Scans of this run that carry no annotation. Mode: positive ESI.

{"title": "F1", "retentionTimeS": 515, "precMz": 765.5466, "x": [117.089, 130.092, 215.100, 216.146, 225.068, 233.168, 240.085, 243.093, 278.045, 303.699, 367.931, 419.235, 534.958, 539.357, 555.791, 711.427, 732.097, 765.551], "relInt": [3, 5, 5, 3, 4, 3, 3, 4, 4, 4, 3, 8, 3, 5, 3, 6, 4, 100]}

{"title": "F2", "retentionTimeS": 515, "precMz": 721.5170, "x": [144.117, 155.066, 191.225, 215.144, 254.144, 287.155, 303.130, 470.738, 535.364, 570.354, 635.422, 660.419, 687.414, 717.545, 718.541, 718.968, 719.493, 721.522], "relInt": [6, 4, 4, 5, 4, 6, 5, 5, 6, 4, 8, 4, 5, 5, 4, 5, 8, 100]}

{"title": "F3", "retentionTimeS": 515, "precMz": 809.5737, "x": [175.128, 184.066, 228.121, 231.119, 265.257, 287.145, 288.157, 335.140, 345.287, 347.167, 372.243, 399.048, 435.218, 505.315, 590.362, 735.534, 807.544, 809.574], "relInt": [4, 4, 4, 4, 5, 5, 4, 4, 4, 4, 3, 5, 4, 5, 4, 4, 7, 100]}

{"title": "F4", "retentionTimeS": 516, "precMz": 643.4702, "x": [88.084, 117.092, 164.912, 170.891, 185.131, 218.945, 290.217, 305.838, 315.168, 359.200, 387.250, 415.026, 416.684, 418.998, 438.246, 490.281, 640.519, 641.521], "relInt": [14, 13, 13, 13, 15, 11, 12, 13, 13, 12, 18, 13, 14, 14, 11, 17, 100, 70]}

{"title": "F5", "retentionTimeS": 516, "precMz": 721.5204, "x": [161.976, 184.119, 187.092, 259.199, 278.837, 308.314, 326.304, 477.396, 515.392, 528.733, 553.430, 685.389, 704.684, 718.471, 718.568, 719.466, 719.521, 721.519], "relInt": [3, 3, 2, 3, 3, 3, 3, 2, 3, 2, 3, 2, 3, 7, 3, 3, 3, 100]}

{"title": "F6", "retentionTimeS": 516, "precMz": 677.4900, "x": [81.031, 99.081, 155.175, 161.113, 171.105, 186.124, 187.119, 229.133, 236.149, 273.249, 284.822, 410.265, 503.316, 518.810, 525.336, 552.387, 668.970, 677.497], "relInt": [4, 6, 4, 7, 4, 7, 5, 6, 5, 4, 4, 4, 4, 4, 4, 5, 4, 100]}

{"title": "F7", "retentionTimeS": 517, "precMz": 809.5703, "x": [117.094, 186.134, 315.301, 347.175, 419.221, 543.370, 553.111, 585.377, 598.398, 642.402, 677.970, 719.986, 783.510, 806.523, 806.571, 806.626, 807.632, 809.573], "relInt": [2, 2, 2, 2, 3, 2, 2, 2, 3, 2, 2, 3, 2, 2, 2, 3, 2, 100]}

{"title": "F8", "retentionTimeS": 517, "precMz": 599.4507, "x": [168.069, 194.119, 194.996, 195.995, 221.075, 228.115, 244.161, 247.007, 284.076, 293.141, 344.217, 385.732, 518.929, 596.395, 596.429, 596.487, 597.488, 599.447], "relInt": [7, 4, 10, 4, 5, 5, 5, 6, 5, 7, 6, 4, 5, 6, 4, 26, 28, 100]}

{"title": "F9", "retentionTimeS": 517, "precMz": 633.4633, "x": [101.074, 117.091, 140.080, 198.116, 257.150, 291.179, 314.819, 323.725, 435.247, 456.890, 485.881, 493.345, 508.070, 514.771, 585.905, 630.410, 631.430, 633.469], "relInt": [7, 5, 5, 4, 4, 7, 5, 6, 6, 5, 5, 6, 7, 4, 5, 5, 5, 100]}

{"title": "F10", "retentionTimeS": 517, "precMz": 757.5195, "x": [101.095, 115.081, 117.091, 175.136, 177.132, 196.859, 233.176, 303.166, 311.288, 329.193, 373.128, 443.682, 641.472, 703.640, 716.947, 755.027, 755.540, 757.518], "relInt": [3, 3, 5, 5, 5, 3, 3, 3, 3, 4, 3, 3, 3, 4, 3, 6, 12, 100]}

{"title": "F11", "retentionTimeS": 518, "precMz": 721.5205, "x": [101.060, 114.055, 126.067, 183.098, 247.203, 287.142, 303.244, 324.859, 365.203, 375.195, 407.369, 460.390, 465.478, 504.281, 605.399, 704.624, 719.987, 721.520], "relInt": [2, 2, 3, 2, 2, 2, 2, 2, 2, 3, 2, 3, 2, 3, 2, 2, 3, 100]}

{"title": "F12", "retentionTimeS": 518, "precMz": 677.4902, "x": [103.085, 126.064, 186.122, 201.167, 217.148, 220.904, 268.825, 284.870, 304.848, 332.701, 428.658, 487.326, 535.378, 536.353, 590.336, 601.476, 649.382, 677.497], "relInt": [2, 2, 3, 2, 2, 2, 2, 2, 3, 3, 2, 2, 4, 2, 3, 2, 2, 100]}

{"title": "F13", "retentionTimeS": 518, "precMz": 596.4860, "x": [147.105, 228.123, 237.075, 266.997, 277.171, 306.827, 307.029, 310.306, 324.758, 332.018, 387.241, 402.248, 427.136, 551.536, 579.404, 594.513, 594.698, 596.488], "relInt": [12, 25, 13, 10, 14, 21, 16, 11, 10, 12, 15, 14, 11, 14, 10, 18, 9, 100]}

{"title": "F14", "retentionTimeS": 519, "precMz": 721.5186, "x": [165.111, 175.133, 200.108, 214.127, 217.102, 285.809, 297.284, 329.200, 515.402, 543.389, 649.448, 667.452, 681.481, 683.791, 718.007, 719.513, 719.996, 721.523], "relInt": [2, 2, 2, 2, 2, 2, 1, 2, 1, 2, 2, 2, 1, 1, 2, 3, 3, 100]}

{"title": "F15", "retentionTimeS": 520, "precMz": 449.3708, "x": [98.984, 140.008, 147.072, 188.093, 207.028, 239.113, 282.818, 324.242, 327.102, 348.249, 361.020, 367.987, 381.011, 384.199, 409.265, 413.425, 413.928, 447.126], "relInt": [100, 11, 15, 17, 11, 17, 9, 13, 10, 9, 5, 9, 12, 8, 10, 6, 15, 11]}

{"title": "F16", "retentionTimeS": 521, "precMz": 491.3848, "x": [98.985, 125.128, 197.194, 250.132, 267.270, 268.275, 275.794, 295.005, 326.305, 365.243, 367.272, 400.940, 440.891, 476.417, 488.333, 489.335, 489.790, 491.387], "relInt": [46, 22, 18, 15, 37, 12, 14, 11, 11, 44, 12, 15, 14, 13, 11, 17, 17, 100]}

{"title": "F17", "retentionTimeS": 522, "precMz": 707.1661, "x": [101.062, 159.141, 265.171, 299.060, 342.716, 355.070, 356.068, 357.074, 371.098, 372.110, 373.102, 374.100, 446.111, 448.126, 679.502, 704.821, 705.507, 707.173], "relInt": [7, 5, 3, 4, 3, 8, 4, 7, 4, 4, 7, 3, 4, 3, 3, 3, 7, 100]}

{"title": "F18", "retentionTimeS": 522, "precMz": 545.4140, "x": [90.066, 213.980, 228.118, 229.217, 240.234, 256.112, 262.061, 298.340, 304.135, 375.175, 383.225, 452.329, 459.309, 460.334, 529.441, 534.592, 543.344, 545.414], "relInt": [6, 8, 4, 4, 5, 3, 7, 4, 3, 3, 5, 5, 9, 5, 5, 2, 6, 100]}

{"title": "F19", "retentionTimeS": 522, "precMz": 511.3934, "x": [166.067, 169.160, 180.870, 189.164, 198.914, 207.012, 228.121, 229.228, 282.265, 284.328, 316.762, 371.165, 408.785, 471.367, 486.186, 508.589, 509.586, 511.395], "relInt": [8, 4, 3, 8, 4, 6, 6, 4, 5, 4, 5, 4, 3, 14, 3, 9, 15, 100]}

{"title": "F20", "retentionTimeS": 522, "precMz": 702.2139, "x": [223.064, 225.042, 266.998, 281.052, 299.067, 341.024, 355.069, 356.073, 357.085, 359.030, 360.029, 371.102, 372.102, 373.100, 429.087, 430.088, 431.077, 446.127], "relInt": [56, 17, 29, 15, 27, 29, 67, 23, 21, 20, 18, 100, 65, 26, 26, 20, 17, 21]}

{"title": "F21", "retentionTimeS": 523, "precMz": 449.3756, "x": [98.985, 116.987, 155.182, 162.911, 226.109, 282.060, 282.141, 282.976, 306.175, 310.310, 319.222, 323.236, 361.022, 371.881, 384.049, 394.392, 404.332, 409.296], "relInt": [100, 11, 11, 8, 9, 7, 9, 10, 6, 8, 6, 7, 6, 8, 11, 7, 9, 11]}

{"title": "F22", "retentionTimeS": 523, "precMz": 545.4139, "x": [142.058, 185.111, 188.910, 190.903, 228.117, 296.323, 298.355, 306.915, 315.121, 361.212, 391.893, 420.290, 435.269, 458.263, 462.962, 463.930, 501.347, 545.417], "relInt": [3, 3, 4, 6, 12, 5, 3, 2, 2, 3, 2, 3, 2, 3, 3, 3, 3, 100]}

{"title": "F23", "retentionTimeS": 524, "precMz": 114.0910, "x": [112.772, 113.072, 113.214, 114.092], "relInt": [13, 15, 4, 100]}

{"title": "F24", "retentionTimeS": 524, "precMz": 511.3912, "x": [176.091, 190.897, 247.109, 269.107, 270.309, 323.972, 334.950, 335.125, 345.213, 345.251, 365.204, 387.235, 471.380, 508.226, 508.584, 509.362, 509.591, 511.395], "relInt": [17, 13, 13, 16, 13, 12, 13, 12, 13, 16, 11, 27, 13, 13, 29, 11, 26, 100]}

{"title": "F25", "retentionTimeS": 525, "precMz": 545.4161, "x": [81.030, 95.060, 147.116, 190.901, 263.178, 276.136, 293.139, 298.342, 299.346, 305.111, 307.856, 453.846, 487.318, 487.417, 501.043, 539.391, 543.506, 545.413], "relInt": [2, 2, 2, 2, 3, 2, 2, 2, 2, 2, 2, 2, 1, 2, 2, 2, 7, 100]}

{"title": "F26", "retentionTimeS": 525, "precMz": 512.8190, "x": [87.044, 129.052, 172.858, 176.085, 189.163, 228.120, 276.877, 282.816, 319.789, 363.796, 388.226, 442.343, 443.908, 471.353, 510.331, 510.440, 510.480, 510.588], "relInt": [43, 39, 56, 77, 67, 44, 41, 39, 42, 47, 39, 50, 44, 100, 39, 38, 53, 81]}

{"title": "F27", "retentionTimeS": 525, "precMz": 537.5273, "x": [197.975, 230.128, 240.238, 271.308, 274.802, 275.805, 281.297, 282.278, 283.283, 291.825, 299.304, 318.784, 318.832, 333.182, 381.796, 488.830, 512.822, 535.341], "relInt": [17, 17, 16, 14, 30, 18, 42, 100, 53, 17, 39, 18, 14, 14, 18, 15, 22, 22]}

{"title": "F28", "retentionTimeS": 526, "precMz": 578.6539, "x": [132.100, 173.113, 190.904, 217.105, 228.123, 229.119, 238.978, 278.285, 298.355, 299.343, 326.374, 357.943, 400.999, 403.765, 575.375, 575.504, 576.852, 578.661], "relInt": [5, 7, 9, 8, 7, 6, 7, 5, 6, 14, 6, 6, 6, 7, 7, 6, 8, 100]}

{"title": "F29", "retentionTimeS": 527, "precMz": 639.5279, "x": [97.061, 171.013, 228.126, 241.149, 271.147, 287.275, 330.247, 333.247, 423.434, 428.335, 429.336, 465.200, 506.553, 623.526, 636.417, 636.529, 636.628, 639.528], "relInt": [4, 5, 3, 3, 4, 5, 3, 3, 3, 50, 7, 5, 3, 3, 3, 5, 7, 100]}

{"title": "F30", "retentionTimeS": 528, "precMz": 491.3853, "x": [88.051, 97.101, 98.984, 190.132, 228.116, 267.239, 267.266, 274.798, 323.240, 334.819, 453.784, 471.799, 475.342, 475.406, 487.813, 487.875, 489.793, 491.391], "relInt": [23, 37, 100, 18, 28, 16, 77, 22, 15, 15, 16, 24, 20, 14, 22, 17, 15, 99]}

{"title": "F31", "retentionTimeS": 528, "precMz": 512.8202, "x": [89.061, 97.087, 98.986, 228.124, 247.108, 252.299, 261.134, 285.817, 336.801, 403.008, 439.242, 451.796, 471.358, 472.354, 489.796, 510.492, 510.581, 511.211], "relInt": [63, 50, 63, 32, 57, 40, 55, 26, 44, 45, 40, 20, 100, 45, 76, 22, 34, 30]}

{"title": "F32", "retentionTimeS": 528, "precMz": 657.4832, "x": [175.138, 180.100, 205.097, 222.024, 255.157, 256.219, 259.221, 277.196, 370.228, 392.733, 404.238, 441.295, 467.278, 493.340, 520.060, 525.337, 625.437, 657.490], "relInt": [7, 7, 7, 7, 8, 6, 8, 7, 6, 7, 6, 11, 9, 7, 6, 8, 8, 100]}

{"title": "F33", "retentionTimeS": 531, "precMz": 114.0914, "x": [113.051, 113.092, 114.092], "relInt": [12, 6, 100]}

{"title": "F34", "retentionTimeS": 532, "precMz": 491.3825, "x": [98.983, 162.907, 225.120, 228.113, 262.083, 267.268, 271.800, 318.799, 324.069, 364.261, 365.247, 366.253, 368.939, 406.764, 465.785, 469.804, 471.794, 491.378], "relInt": [100, 19, 18, 20, 25, 59, 18, 17, 19, 17, 17, 26, 22, 20, 17, 19, 20, 37]}

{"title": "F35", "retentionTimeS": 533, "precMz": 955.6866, "x": [192.149, 227.200, 228.202, 271.229, 333.168, 359.280, 442.327, 519.829, 553.410, 637.394, 737.492, 792.477, 793.482, 822.043, 914.041, 952.139, 953.133, 955.689], "relInt": [4, 100, 17, 4, 3, 6, 5, 4, 3, 3, 3, 4, 3, 3, 4, 3, 4, 8]}

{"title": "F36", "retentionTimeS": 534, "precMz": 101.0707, "x": [100.081, 100.112, 101.073], "relInt": [28, 14, 100]}

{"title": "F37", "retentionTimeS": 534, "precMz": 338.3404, "x": [109.105, 149.135, 158.963, 178.176, 185.890, 229.959, 240.228, 272.035, 294.067, 319.263, 321.325], "relInt": [60, 100, 87, 51, 53, 43, 43, 60, 32, 64, 53]}

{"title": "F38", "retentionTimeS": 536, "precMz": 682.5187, "x": [175.134, 241.144, 273.248, 291.156, 324.984, 419.221, 443.299, 448.286, 455.737, 471.284, 471.373, 514.906, 526.331, 537.529, 554.354, 605.379, 680.717, 682.519], "relInt": [7, 10, 6, 6, 7, 5, 7, 4, 4, 5, 8, 6, 7, 5, 8, 4, 6, 100]}

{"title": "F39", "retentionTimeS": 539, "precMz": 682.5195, "x": [196.866, 228.120, 231.114, 361.265, 391.238, 394.908, 419.217, 448.234, 469.292, 571.072, 571.499, 582.381, 598.341, 621.426, 641.395, 679.528, 680.489, 682.525], "relInt": [6, 5, 6, 7, 5, 7, 5, 6, 7, 6, 5, 6, 6, 6, 7, 7, 6, 100]}

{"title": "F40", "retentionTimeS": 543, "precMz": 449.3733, "x": [80.949, 98.984, 126.856, 141.166, 181.060, 225.137, 228.132, 264.191, 282.087, 307.174, 310.039, 323.232, 364.264, 366.882, 403.966, 413.799, 447.332, 449.370], "relInt": [6, 100, 7, 6, 4, 7, 6, 5, 6, 5, 5, 12, 4, 4, 6, 5, 4, 19]}

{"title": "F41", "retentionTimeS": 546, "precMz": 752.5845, "x": [117.099, 190.928, 205.094, 227.201, 228.114, 228.178, 228.204, 229.202, 235.181, 287.161, 340.352, 400.881, 551.461, 585.302, 691.513, 749.443, 750.536, 752.591], "relInt": [4, 3, 3, 100, 4, 3, 11, 4, 4, 4, 4, 3, 3, 3, 3, 3, 3, 15]}

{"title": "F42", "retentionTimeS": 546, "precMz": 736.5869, "x": [83.086, 87.080, 172.103, 227.199, 228.205, 236.089, 248.066, 299.054, 309.969, 341.846, 344.759, 383.372, 628.412, 634.057, 721.192, 732.777, 733.498, 736.596], "relInt": [11, 7, 7, 63, 6, 11, 8, 10, 8, 7, 9, 7, 11, 6, 7, 7, 7, 100]}

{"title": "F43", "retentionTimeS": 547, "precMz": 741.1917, "x": [147.066, 149.042, 221.082, 239.095, 266.999, 281.049, 299.060, 300.061, 341.015, 344.990, 355.069, 359.031, 415.035, 429.088, 431.088, 503.109, 504.110, 505.116], "relInt": [12, 12, 22, 27, 13, 58, 100, 30, 23, 12, 28, 17, 13, 50, 11, 49, 24, 14]}

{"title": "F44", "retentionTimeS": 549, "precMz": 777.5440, "x": [93.945, 167.052, 227.199, 281.052, 297.084, 300.044, 343.026, 355.072, 356.066, 371.101, 372.097, 445.128, 576.357, 691.443, 762.503, 774.578, 775.535, 777.542], "relInt": [2, 2, 7, 3, 2, 3, 2, 3, 4, 4, 4, 5, 3, 3, 2, 3, 3, 100]}

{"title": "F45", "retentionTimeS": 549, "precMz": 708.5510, "x": [157.122, 165.088, 183.174, 215.166, 227.199, 228.198, 259.129, 292.211, 342.011, 377.820, 547.343, 578.351, 620.992, 650.382, 705.461, 705.555, 706.465, 708.556], "relInt": [18, 10, 11, 11, 100, 16, 16, 12, 11, 13, 13, 10, 10, 9, 13, 9, 15, 53]}

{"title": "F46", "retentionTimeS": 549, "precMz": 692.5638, "x": [117.091, 157.128, 173.062, 222.981, 227.200, 263.836, 297.208, 299.190, 477.392, 505.291, 617.081, 648.234, 674.539, 689.499, 690.456, 690.474, 690.784, 692.566], "relInt": [7, 6, 4, 6, 19, 5, 5, 7, 5, 5, 4, 6, 5, 7, 5, 6, 6, 100]}

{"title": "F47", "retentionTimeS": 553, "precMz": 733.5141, "x": [227.172, 247.240, 260.848, 321.215, 338.372, 399.292, 415.112, 469.322, 519.322, 533.342, 647.400, 648.971, 663.458, 671.269, 696.319, 729.548, 731.548, 733.520], "relInt": [6, 3, 4, 5, 4, 5, 3, 5, 4, 4, 5, 3, 5, 3, 4, 4, 6, 100]}

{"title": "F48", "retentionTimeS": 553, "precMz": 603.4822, "x": [164.986, 193.118, 199.006, 227.199, 228.118, 228.201, 229.000, 255.216, 278.983, 316.795, 345.941, 376.874, 394.319, 443.724, 503.303, 585.847, 601.482, 601.527], "relInt": [15, 14, 16, 100, 26, 45, 22, 16, 16, 12, 13, 14, 12, 12, 21, 13, 51, 28]}

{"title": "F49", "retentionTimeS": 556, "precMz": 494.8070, "x": [98.982, 99.116, 100.987, 172.862, 201.812, 212.232, 228.118, 234.118, 307.797, 318.793, 330.885, 337.814, 354.801, 361.810, 408.759, 471.795, 475.398, 489.802], "relInt": [65, 40, 32, 44, 41, 30, 32, 57, 36, 65, 32, 36, 33, 44, 34, 72, 46, 100]}

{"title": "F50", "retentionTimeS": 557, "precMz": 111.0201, "x": [89.009, 92.905], "relInt": [100, 61]}

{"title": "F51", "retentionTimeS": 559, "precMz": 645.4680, "x": [87.080, 191.134, 212.142, 241.107, 257.930, 268.263, 319.257, 409.318, 419.853, 433.193, 443.329, 443.945, 478.109, 559.367, 560.365, 643.503, 643.679, 645.467], "relInt": [10, 13, 10, 12, 11, 16, 8, 11, 16, 9, 9, 10, 15, 11, 9, 8, 14, 100]}

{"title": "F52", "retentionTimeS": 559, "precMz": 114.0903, "x": [114.051, 114.089], "relInt": [13, 100]}

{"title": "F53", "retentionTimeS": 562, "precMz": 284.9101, "x": [116.969, 121.071, 126.963, 213.905, 215.892, 228.119, 230.863, 233.900, 235.904, 239.182, 243.882, 244.886, 256.889, 261.902, 279.905, 283.120, 283.250, 284.906], "relInt": [17, 23, 19, 14, 55, 100, 35, 46, 36, 8, 19, 29, 10, 25, 17, 14, 18, 42]}

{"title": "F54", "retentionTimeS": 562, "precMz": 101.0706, "x": [100.115, 101.070], "relInt": [39, 100]}

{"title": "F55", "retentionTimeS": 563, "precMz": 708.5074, "x": [118.043, 327.080, 383.143, 439.203, 440.206, 495.267, 496.272, 497.267, 551.332, 552.335, 553.337, 607.392, 608.395, 609.403, 663.453, 664.463, 687.449, 708.507], "relInt": [4, 24, 44, 55, 10, 99, 50, 10, 36, 8, 6, 51, 27, 7, 83, 29, 4, 100]}

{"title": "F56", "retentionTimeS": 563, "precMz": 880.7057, "x": [145.087, 172.107, 215.101, 222.016, 227.203, 228.201, 233.175, 283.263, 291.287, 305.160, 311.294, 312.296, 443.376, 521.860, 522.203, 552.353, 632.519, 880.714], "relInt": [7, 6, 8, 7, 100, 18, 7, 7, 7, 6, 98, 29, 6, 6, 9, 7, 6, 65]}

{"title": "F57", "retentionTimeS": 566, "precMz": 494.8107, "x": [109.103, 228.122, 239.997, 242.799, 251.263, 289.791, 307.792, 318.792, 334.800, 336.810, 337.803, 433.376, 450.388, 471.790, 487.821, 489.803, 492.384, 492.514], "relInt": [25, 32, 22, 21, 29, 38, 24, 68, 26, 30, 34, 25, 25, 34, 36, 100, 33, 37]}

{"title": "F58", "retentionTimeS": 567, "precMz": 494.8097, "x": [85.100, 173.878, 174.882, 219.066, 283.271, 285.827, 307.806, 318.793, 323.230, 325.809, 381.851, 449.387, 453.787, 469.809, 471.795, 472.792, 489.812, 490.813], "relInt": [42, 28, 33, 26, 34, 28, 28, 70, 39, 38, 28, 28, 100, 35, 50, 43, 72, 34]}

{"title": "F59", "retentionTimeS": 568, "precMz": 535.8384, "x": [200.879, 244.808, 245.790, 274.803, 277.018, 282.282, 283.276, 316.795, 318.795, 363.789, 381.791, 408.787, 409.791, 453.788, 471.796, 489.812, 491.811, 507.825], "relInt": [16, 21, 17, 52, 17, 84, 21, 36, 62, 21, 19, 51, 20, 21, 43, 100, 24, 20]}

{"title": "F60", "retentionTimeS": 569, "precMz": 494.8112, "x": [85.101, 98.982, 172.864, 201.870, 254.095, 260.791, 265.183, 273.794, 289.796, 291.811, 318.789, 325.813, 336.801, 363.800, 408.780, 471.829, 488.823, 489.802], "relInt": [31, 76, 27, 30, 33, 27, 23, 37, 28, 25, 75, 29, 26, 35, 36, 26, 24, 100]}

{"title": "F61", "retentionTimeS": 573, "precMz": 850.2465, "x": [223.062, 281.055, 282.053, 285.007, 299.060, 300.063, 326.974, 341.023, 355.071, 356.073, 359.037, 371.103, 372.102, 429.091, 445.126, 447.122, 816.197, 817.199], "relInt": [28, 39, 12, 28, 24, 12, 12, 22, 61, 13, 17, 100, 42, 16, 12, 12, 11, 14]}

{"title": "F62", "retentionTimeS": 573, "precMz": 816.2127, "x": [117.094, 117.957, 143.012, 228.117, 239.096, 286.014, 341.010, 355.066, 356.077, 357.065, 394.966, 415.032, 503.109, 504.109, 577.116, 579.114, 778.028, 814.657], "relInt": [15, 15, 16, 17, 16, 17, 17, 100, 33, 42, 20, 15, 16, 14, 22, 16, 15, 19]}

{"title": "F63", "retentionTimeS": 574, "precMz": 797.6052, "x": [187.061, 229.217, 251.195, 255.225, 272.226, 313.311, 341.182, 482.304, 513.558, 530.339, 612.893, 628.262, 678.000, 738.265, 742.978, 794.726, 795.183, 797.610], "relInt": [2, 3, 2, 2, 1, 1, 1, 2, 1, 2, 1, 1, 1, 1, 1, 1, 1, 100]}

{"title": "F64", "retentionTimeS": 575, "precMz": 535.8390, "x": [153.053, 244.791, 246.804, 274.798, 282.283, 299.303, 318.796, 336.798, 361.786, 363.790, 381.797, 406.796, 408.788, 453.783, 469.797, 471.796, 489.803, 512.819], "relInt": [17, 19, 23, 18, 75, 21, 51, 18, 27, 50, 37, 18, 54, 24, 28, 100, 84, 39]}

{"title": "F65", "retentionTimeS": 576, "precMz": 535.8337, "x": [139.075, 254.247, 262.857, 281.289, 282.283, 290.805, 318.797, 319.798, 363.788, 364.804, 408.789, 426.786, 451.802, 453.788, 471.791, 473.796, 489.803, 512.819], "relInt": [20, 23, 34, 27, 67, 23, 100, 37, 56, 21, 83, 27, 22, 31, 40, 21, 92, 20]}

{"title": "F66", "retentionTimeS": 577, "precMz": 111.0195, "x": [91.007, 109.017, 111.020], "relInt": [43, 47, 100]}

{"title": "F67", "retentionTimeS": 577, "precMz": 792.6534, "x": [117.091, 128.151, 160.987, 193.083, 227.199, 228.199, 280.863, 311.295, 312.291, 313.293, 439.049, 485.312, 622.258, 639.695, 645.388, 766.644, 790.523, 792.655], "relInt": [40, 24, 40, 36, 100, 48, 23, 97, 50, 30, 23, 30, 22, 20, 24, 24, 22, 89]}

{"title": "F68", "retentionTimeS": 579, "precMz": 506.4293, "x": [82.992, 85.104, 98.986, 127.146, 183.210, 191.115, 249.093, 254.260, 266.147, 282.277, 306.217, 311.033, 356.974, 446.977, 448.396, 449.370, 466.984, 467.194], "relInt": [86, 70, 39, 34, 100, 33, 36, 34, 46, 64, 40, 35, 44, 35, 35, 34, 40, 32]}

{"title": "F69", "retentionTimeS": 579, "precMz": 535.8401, "x": [172.867, 228.121, 282.275, 318.791, 361.820, 363.791, 379.785, 381.801, 408.788, 453.776, 453.807, 471.797, 489.805, 490.811, 493.400, 494.817, 512.820, 533.386], "relInt": [22, 22, 70, 100, 21, 40, 19, 19, 40, 47, 21, 55, 48, 38, 20, 38, 25, 31]}

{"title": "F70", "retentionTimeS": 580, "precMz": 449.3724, "x": [82.991, 98.984, 99.116, 116.999, 127.150, 140.010, 173.128, 220.008, 225.130, 239.890, 254.250, 254.980, 307.107, 323.230, 323.994, 324.249, 339.264, 405.040], "relInt": [10, 100, 9, 8, 10, 7, 7, 8, 12, 11, 8, 8, 10, 9, 10, 9, 9, 8]}

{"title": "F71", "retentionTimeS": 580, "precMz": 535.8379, "x": [172.862, 225.127, 272.807, 274.802, 282.278, 291.809, 318.792, 320.015, 336.802, 361.805, 363.790, 381.811, 408.787, 410.795, 471.787, 489.810, 512.831, 534.102], "relInt": [29, 24, 77, 63, 88, 25, 100, 27, 34, 25, 76, 59, 55, 24, 33, 82, 30, 24]}

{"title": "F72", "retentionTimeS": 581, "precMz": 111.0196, "x": [93.901, 98.008, 100.016], "relInt": [83, 100, 100]}

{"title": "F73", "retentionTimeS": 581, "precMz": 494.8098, "x": [113.134, 184.224, 202.819, 244.798, 274.806, 275.805, 280.869, 318.789, 319.798, 325.057, 336.813, 408.783, 424.804, 449.396, 453.786, 471.799, 489.809, 490.812], "relInt": [21, 21, 14, 20, 21, 18, 19, 21, 22, 15, 16, 17, 14, 25, 20, 59, 100, 34]}

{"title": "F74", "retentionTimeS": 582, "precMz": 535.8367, "x": [274.808, 282.283, 290.802, 299.310, 318.790, 319.795, 336.808, 363.791, 389.098, 408.794, 421.235, 426.822, 453.792, 471.797, 472.804, 489.809, 490.826, 532.363], "relInt": [50, 81, 23, 33, 61, 47, 25, 48, 27, 70, 25, 26, 45, 85, 22, 100, 22, 31]}

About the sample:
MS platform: maXis
Sample: run type: blank
Data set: skin swabs
